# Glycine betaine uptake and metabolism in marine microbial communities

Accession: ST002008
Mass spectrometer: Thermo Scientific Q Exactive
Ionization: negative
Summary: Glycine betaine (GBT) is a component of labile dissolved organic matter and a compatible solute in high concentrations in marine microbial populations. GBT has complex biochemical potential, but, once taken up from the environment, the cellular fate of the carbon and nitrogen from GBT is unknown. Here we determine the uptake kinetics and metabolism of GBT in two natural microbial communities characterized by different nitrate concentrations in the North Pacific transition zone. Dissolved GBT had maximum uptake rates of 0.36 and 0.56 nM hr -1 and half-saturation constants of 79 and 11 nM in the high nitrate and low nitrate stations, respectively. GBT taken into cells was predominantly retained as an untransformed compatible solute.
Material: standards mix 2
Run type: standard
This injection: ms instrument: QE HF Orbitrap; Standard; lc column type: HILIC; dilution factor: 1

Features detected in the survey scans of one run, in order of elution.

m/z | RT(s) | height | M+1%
189.0776 | 937 | 2.2e5 | -
108.0193 | 937 | 2.2e5 | -
99.0189 | 937 | 2.2e5 | -
149.0460 | 937 | 2.1e5 | -
187.0619 | 937 | 2.0e5 | -
124.0506 | 937 | 1.9e5 | -
97.0396 | 937 | 1.8e5 | -
90.0086 | 937 | 1.8e5 | -
177.0776 | 937 | 1.7e5 | -
138.0663 | 937 | 1.6e5 | -
173.0825 | 937 | 1.3e5 | -
111.0188 | 937 | 1.0e5 | -
61.0047 | 938 | 3.4e5 | -
121.0397 | 938 | 2.0e5 | -
103.9978 | 938 | 1.2e5 | -
131.0354 | 939 | 4.1e5 | -
107.0433 | 939 | 2.4e5 | -
114.9348 | 939 | 2.2e5 | -
198.0781 | 939 | 1.9e5 | -
249.9703 | 939 | 1.4e5 | -
284.2679 | 939 | 1.1e5 | -
147.0668 | 940 | 1.9e5 | -
117.9277 | 940 | 1.8e5 | -
80.9156 | 940 | 1.6e5 | -
186.9329 | 942 | 1.6e5 | -
190.9744 | 943 | 4.9e5 | -
125.8987 | 943 | 1.2e5 | -
227.9937 | 944 | 1.9e5 | -
191.9752 | 944 | 1.9e5 | -
199.1699 | 944 | 1.0e5 | -
123.9011 | 948 | 2.6e5 | -
98.9657 | 948 | 1.4e5 | -
166.0537 | 948 | 8.4e4 | -
61.0098 | 950 | 1.7e5 | -
97.0396 | 950 | 1.4e5 | -
115.0026 | 950 | 1.3e5 | -
87.0188 | 950 | 1.0e5 | -
61.0271 | 951 | 3.3e5 | -
118.0079 | 951 | 1.9e5 | -
61.0058 | 951 | 1.6e5 | -
274.9093 | 951 | 1.2e5 | -
92.0494 | 951 | 1.0e5 | -
150.9587 | 952 | 1.0e5 | -
60.8696 | 953 | 7.5e5 | -
157.0150 | 953 | 3.4e5 | -
249.9704 | 953 | 1.1e5 | -
145.0511 | 954 | 6.9e5 | -
131.0354 | 954 | 5.8e5 | -
60.9672 | 954 | 5.6e5 | -
120.0557 | 954 | 5.2e5 | -
105.0447 | 954 | 4.9e5 | -
163.0617 | 954 | 4.6e5 | -
171.0668 | 954 | 4.6e5 | -
122.0349 | 954 | 4.3e5 | -
133.0510 | 954 | 3.4e5 | -
175.0620 | 954 | 3.3e5 | -
90.0086 | 954 | 3.3e5 | -
162.0666 | 954 | 3.2e5 | -
121.0396 | 954 | 2.1e5 | -
119.0240 | 954 | 1.7e5 | -
188.9539 | 954 | 1.2e5 | -
147.0668 | 955 | 1.9e5 | -
99.9247 | 955 | 1.0e5 | -
116.9334 | 957 | 1.7e5 | -
117.9276 | 957 | 1.3e5 | -
129.0912 | 958 | 2.1e5 | -
100.0393 | 958 | 9.6e4 | -
209.0089 | 959 | 5.6e5 | -
121.0509 | 959 | 5.3e5 | -
130.0401 | 959 | 4.8e5 | -
159.0668 | 959 | 4.5e5 | -
165.0186 | 960 | 3.7e5 | -
206.9521 | 960 | 3.1e5 | -
186.9330 | 961 | 1.3e5 | -
114.0186 | 961 | 1.2e5 | -
60.8696 | 962 | 6.8e5 | -
61.0269 | 962 | 3.7e5 | -
114.9352 | 962 | 2.6e5 | -
92.0495 | 962 | 9.0e4 | -
80.0106 | 963 | 1.9e5 | -
61.0094 | 963 | 1.8e5 | -
128.0707 | 963 | 1.6e5 | -
171.1384 | 963 | 1.4e5 | -
155.9996 | 963 | 9.6e4 | -
82.0287 | 964 | 4.2e5 | -
198.0782 | 964 | 1.6e5 | -
91.0290 | 965 | 7.9e5 | -
145.0511 | 965 | 7.6e5 | -
68.0130 | 965 | 6.7e5 | -
92.0243 | 965 | 6.0e5 | -
136.0507 | 965 | 5.6e5 | -
131.0353 | 965 | 4.8e5 | -
163.0618 | 965 | 4.6e5 | -
148.0507 | 965 | 4.3e5 | -
122.0349 | 965 | 4.2e5 | -
134.0351 | 965 | 4.1e5 | -
111.0553 | 965 | 3.7e5 | -
95.0240 | 965 | 3.6e5 | -
107.0240 | 965 | 3.6e5 | -
150.0664 | 965 | 3.4e5 | -
138.0664 | 965 | 2.8e5 | -
124.0506 | 965 | 2.7e5 | -
175.0619 | 965 | 2.5e5 | -
121.0397 | 965 | 2.4e5 | -
108.0192 | 965 | 2.2e5 | -
147.0668 | 965 | 2.2e5 | -
99.0189 | 965 | 1.9e5 | -
192.9719 | 965 | 1.9e5 | -
125.0346 | 965 | 1.8e5 | -
173.0826 | 965 | 1.7e5 | -
210.0591 | 965 | 1.5e5 | -
161.0459 | 965 | 1.5e5 | -
89.0232 | 965 | 1.2e5 | -
249.1457 | 966 | 2.4e5 | -
97.0396 | 966 | 1.9e5 | -
190.0730 | 966 | 1.5e5 | -
187.0621 | 966 | 1.3e5 | -
160.0508 | 966 | 1.0e5 | -
76.9902 | 969 | 7.3e5 | -
61.0034 | 969 | 3.3e5 | -
187.1447 | 969 | 1.6e5 | -
230.9672 | 969 | 8.0e4 | -
60.8696 | 970 | 7.7e5 | -
61.0045 | 973 | 2.1e5 | -
110.0431 | 973 | 9.2e4 | -
261.9135 | 973 | 9.1e4 | -
118.0400 | 973 | 4.3e5 | -
215.0741 | 973 | 1.5e5 | -
71.0127 | 973 | 1.4e5 | -
138.0188 | 973 | 1.4e5 | -
60.9801 | 974 | 4.9e5 | -
227.9893 | 975 | 2.1e5 | -
60.9739 | 975 | 2.0e5 | -
198.9559 | 975 | 1.3e5 | -
63.9995 | 976 | 1.9e5 | -
61.0169 | 977 | 3.3e5 | -
186.9330 | 977 | 1.1e5 | -
227.9880 | 979 | 1.4e5 | -
105.0447 | 980 | 4.6e5 | -
157.0512 | 980 | 3.4e5 | -
162.0666 | 980 | 2.8e5 | -
114.0186 | 980 | 2.2e5 | -
172.0622 | 980 | 1.9e5 | -
180.9574 | 980 | 1.9e5 | -
125.8990 | 980 | 9.8e4 | -
65.0133 | 981 | 7.2e5 | -
136.0507 | 981 | 6.7e5 | -
92.0243 | 981 | 5.6e5 | -
163.0618 | 981 | 5.6e5 | -
66.0086 | 981 | 5.1e5 | -
122.0349 | 981 | 5.1e5 | -
134.0351 | 981 | 5.0e5 | -
82.0399 | 981 | 3.6e5 | -
133.0510 | 981 | 3.5e5 | -
107.0240 | 981 | 3.3e5 | -
93.0083 | 981 | 2.9e5 | -
186.0780 | 981 | 2.8e5 | -
97.0396 | 981 | 2.7e5 | -
90.0086 | 981 | 2.6e5 | -
110.0349 | 981 | 2.5e5 | -
147.0668 | 981 | 2.5e5 | -
99.0189 | 981 | 2.4e5 | -
121.0397 | 981 | 2.3e5 | -
111.0189 | 981 | 2.1e5 | -
202.0732 | 981 | 1.9e5 | -
96.0080 | 981 | 1.9e5 | -
119.0241 | 981 | 1.7e5 | -
144.0558 | 981 | 1.7e5 | -
190.0729 | 981 | 1.7e5 | -
137.0348 | 981 | 1.6e5 | -
160.0508 | 981 | 1.5e5 | -
100.0393 | 981 | 1.4e5 | -
185.0823 | 981 | 1.1e5 | -
96.0556 | 981 | 9.8e4 | -
60.8695 | 982 | 7.6e5 | -
149.0461 | 983 | 2.3e5 | -
189.0777 | 983 | 1.9e5 | -
61.0049 | 983 | 1.7e5 | -
187.0620 | 983 | 1.6e5 | -
171.0669 | 984 | 3.6e5 | -
198.0781 | 984 | 2.2e5 | -
61.0097 | 984 | 1.6e5 | -
61.0359 | 986 | 2.9e5 | -
72.0079 | 987 | 1.3e5 | -
85.0283 | 987 | 1.3e5 | -
102.0266 | 987 | 1.3e5 | -
148.0507 | 990 | 7.7e5 | -
68.0130 | 990 | 7.2e5 | -
82.0286 | 990 | 5.3e5 | -
60.9672 | 990 | 5.0e5 | -
122.0349 | 990 | 4.9e5 | -
81.0446 | 990 | 4.9e5 | -
123.0553 | 990 | 4.2e5 | -
111.0553 | 990 | 3.5e5 | -
138.0663 | 990 | 2.9e5 | -
61.0271 | 990 | 2.8e5 | -
108.0192 | 990 | 2.5e5 | -
74.0235 | 990 | 2.4e5 | -
166.0614 | 990 | 1.4e5 | -
210.0593 | 990 | 1.3e5 | -
60.9667 | 991 | 4.5e5 | -
258.9441 | 991 | 1.0e5 | -
208.9493 | 993 | 1.3e5 | -
130.0401 | 994 | 4.7e5 | -
227.9921 | 995 | 1.9e5 | -
214.0806 | 996 | 1.5e5 | -
129.0547 | 996 | 1.3e5 | -
230.9672 | 996 | 1.2e5 | -
89.0232 | 997 | 1.8e5 | -
215.0738 | 997 | 1.3e5 | -
144.0558 | 998 | 1.8e5 | -
80.0106 | 998 | 1.4e5 | -
80.9156 | 998 | 8.8e4 | -
60.8695 | 1000 | 6.6e5 | -
186.9329 | 1000 | 1.2e5 | -
188.9539 | 1000 | 1.1e5 | -
146.0714 | 1000 | 1.1e5 | -
118.0401 | 1001 | 3.6e5 | -
60.9734 | 1003 | 2.3e5 | -
61.0099 | 1003 | 1.9e5 | -
102.0267 | 1003 | 1.0e5 | -
198.9557 | 1004 | 1.1e5 | -
99.0076 | 1004 | 1.0e5 | -
232.9242 | 1004 | 9.1e4 | -
65.0133 | 1005 | 8.2e5 | -
66.0086 | 1005 | 4.8e5 | -
93.0083 | 1005 | 2.2e5 | -
137.0347 | 1005 | 1.6e5 | -
238.9486 | 1005 | 1.2e5 | -
149.9619 | 1005 | 9.7e4 | -
102.0549 | 1005 | 9.4e4 | -
215.0740 | 1006 | 1.3e5 | -
60.8696 | 1007 | 7.9e5 | -
111.0189 | 1007 | 1.5e5 | -
114.9352 | 1008 | 3.1e5 | -
129.0911 | 1008 | 1.8e5 | -
171.1384 | 1008 | 1.6e5 | -
112.9982 | 1008 | 1.9e5 | -
122.0349 | 1009 | 4.0e5 | -
177.0776 | 1009 | 1.6e5 | -
186.9329 | 1009 | 1.6e5 | -
68.0130 | 1010 | 4.4e5 | -
150.0665 | 1010 | 3.6e5 | -
107.0240 | 1010 | 2.2e5 | -
147.0668 | 1010 | 1.9e5 | -
144.0559 | 1010 | 1.3e5 | -
60.9672 | 1011 | 2.5e5 | -
339.9045 | 1011 | 2.0e5 | -
85.0284 | 1011 | 1.2e5 | -
96.0557 | 1011 | 9.4e4 | -
121.0396 | 1012 | 1.9e5 | -
74.0235 | 1012 | 1.8e5 | -
97.0396 | 1014 | 2.0e5 | -
149.0460 | 1015 | 1.7e5 | -
100.0394 | 1015 | 1.4e5 | -
61.0031 | 1016 | 5.9e5 | -
96.0080 | 1016 | 1.0e5 | -
80.9156 | 1016 | 9.5e4 | -
129.0547 | 1017 | 1.6e5 | -
156.9423 | 1017 | 1.5e5 | -
198.9556 | 1017 | 1.3e5 | -
227.9855 | 1018 | 1.3e5 | -
60.9735 | 1019 | 2.0e5 | -
80.0106 | 1019 | 1.2e5 | -
172.9762 | 1020 | 2.9e5 | -
89.0232 | 1021 | 1.5e5 | -
60.9666 | 1022 | 4.0e5 | -
208.9495 | 1022 | 1.1e5 | -
120.0557 | 1023 | 4.0e5 | -
111.0553 | 1023 | 2.1e5 | -
63.9995 | 1023 | 1.6e5 | -
198.0781 | 1023 | 1.3e5 | -
107.0240 | 1024 | 2.1e5 | -
213.0730 | 1024 | 1.5e5 | -
238.9486 | 1024 | 1.4e5 | -
99.0189 | 1024 | 1.1e5 | -
116.9275 | 1025 | 4.9e5 | -
103.9978 | 1026 | 9.4e4 | -
189.0777 | 1031 | 1.7e5 | -
88.0028 | 1031 | 1.6e5 | -
80.0105 | 1032 | 1.5e5 | -
161.0458 | 1032 | 8.6e4 | -
134.9809 | 1032 | 3.6e5 | -
198.9558 | 1032 | 8.3e4 | -
105.9348 | 1033 | 2.1e5 | -
162.0665 | 1034 | 1.8e5 | -
60.9736 | 1036 | 2.1e5 | -
87.0188 | 1036 | 1.5e5 | -
102.0267 | 1036 | 1.4e5 | -
85.0284 | 1036 | 1.1e5 | -
116.9334 | 1037 | 1.4e5 | -
238.9487 | 1039 | 1.2e5 | -
61.0359 | 1041 | 2.8e5 | -
256.9467 | 1041 | 1.4e5 | -
114.0186 | 1041 | 1.3e5 | -
111.9364 | 1043 | 9.2e4 | -
97.0396 | 1045 | 9.7e4 | -
177.0777 | 1046 | 1.6e5 | -
112.9981 | 1046 | 1.6e5 | -
168.9603 | 1046 | 9.4e4 | -
230.9673 | 1047 | 1.3e5 | -
215.0741 | 1048 | 1.5e5 | -
163.0617 | 1049 | 6.2e5 | -
131.0353 | 1049 | 6.0e5 | -
120.0556 | 1049 | 5.1e5 | -
90.0086 | 1049 | 4.4e5 | -
61.9983 | 1050 | 2.3e5 | -
156.9423 | 1051 | 1.3e5 | -
87.0187 | 1052 | 8.7e4 | -
102.0266 | 1052 | 8.4e4 | -
214.0804 | 1053 | 1.4e5 | -
60.8696 | 1054 | 6.7e5 | -
60.9672 | 1054 | 4.5e5 | -
227.9901 | 1054 | 2.1e5 | -
213.0733 | 1054 | 1.4e5 | -
199.1699 | 1054 | 1.0e5 | -
61.0170 | 1055 | 5.3e5 | -
114.9352 | 1055 | 2.9e5 | -
61.0091 | 1055 | 1.8e5 | -
89.0232 | 1055 | 8.7e4 | -
99.0077 | 1056 | 1.1e5 | -
137.0348 | 1056 | 9.5e4 | -
165.0186 | 1058 | 1.8e5 | -
61.0107 | 1058 | 1.6e5 | -
139.9372 | 1059 | 1.1e5 | -
61.0270 | 1063 | 3.5e5 | -
215.0740 | 1063 | 1.2e5 | -
213.0730 | 1064 | 1.4e5 | -
224.8777 | 1065 | 1.3e5 | -
180.9575 | 1065 | 1.2e5 | -
68.0130 | 1067 | 6.4e5 | -
107.0433 | 1067 | 2.7e5 | -
60.9737 | 1067 | 1.9e5 | -
61.0098 | 1067 | 1.4e5 | -
173.0825 | 1067 | 1.1e5 | -
102.0267 | 1068 | 1.0e5 | -
136.0506 | 1069 | 7.5e5 | -
159.0669 | 1069 | 3.6e5 | -
121.0396 | 1069 | 3.1e5 | -
110.0349 | 1069 | 3.1e5 | -
138.0664 | 1069 | 3.0e5 | -
124.0506 | 1069 | 2.7e5 | -
97.0396 | 1069 | 2.5e5 | -
137.0347 | 1069 | 2.1e5 | -
125.0346 | 1069 | 2.1e5 | -
177.0775 | 1069 | 2.1e5 | -
111.0553 | 1069 | 1.9e5 | -
85.0284 | 1069 | 1.5e5 | -
144.0559 | 1069 | 1.1e5 | -
188.9539 | 1070 | 9.5e4 | -
61.0269 | 1072 | 3.3e5 | -
129.0546 | 1072 | 1.3e5 | -
322.9183 | 1073 | 9.4e4 | -
168.9604 | 1074 | 1.1e5 | -
99.9246 | 1074 | 1.1e5 | -
227.9859 | 1075 | 2.0e5 | -
80.0105 | 1075 | 1.6e5 | -
112.9981 | 1075 | 1.1e5 | -
184.9374 | 1076 | 4.3e5 | -
192.9630 | 1076 | 1.4e5 | -
137.9396 | 1077 | 6.7e5 | -
215.0739 | 1077 | 1.7e5 | -
116.9334 | 1077 | 1.7e5 | -
131.0354 | 1079 | 5.6e5 | -
122.0349 | 1079 | 5.2e5 | -
157.0512 | 1079 | 4.0e5 | -
149.0461 | 1079 | 2.2e5 | -
108.0192 | 1079 | 2.2e5 | -
198.0782 | 1079 | 1.9e5 | -
339.9045 | 1080 | 2.1e5 | -
180.9574 | 1081 | 1.5e5 | -
60.9669 | 1082 | 5.4e5 | -
89.0232 | 1082 | 1.4e5 | -
139.9372 | 1084 | 1.5e5 | -
60.8696 | 1085 | 8.1e5 | -
238.9486 | 1085 | 1.0e5 | -
143.9148 | 1085 | 8.3e4 | -
80.9156 | 1086 | 1.4e5 | -
61.0272 | 1087 | 3.2e5 | -
147.0668 | 1087 | 2.3e5 | -
210.0592 | 1087 | 1.1e5 | -
90.0086 | 1088 | 2.6e5 | -
186.9329 | 1088 | 2.2e5 | -
160.0509 | 1088 | 1.8e5 | -
172.0622 | 1090 | 1.7e5 | -
190.0731 | 1090 | 1.4e5 | -
114.0186 | 1090 | 1.4e5 | -
116.0245 | 1090 | 1.3e5 | -
119.0240 | 1090 | 1.3e5 | -
145.0511 | 1091 | 7.7e5 | -
148.0508 | 1091 | 5.3e5 | -
82.0287 | 1091 | 4.2e5 | -
107.0240 | 1091 | 3.8e5 | -
92.0242 | 1091 | 3.8e5 | -
123.0554 | 1091 | 3.6e5 | -
150.0665 | 1091 | 3.6e5 | -
125.0346 | 1091 | 2.2e5 | -
187.0619 | 1091 | 1.8e5 | -
272.9244 | 1091 | 1.4e5 | -
173.0825 | 1091 | 1.4e5 | -
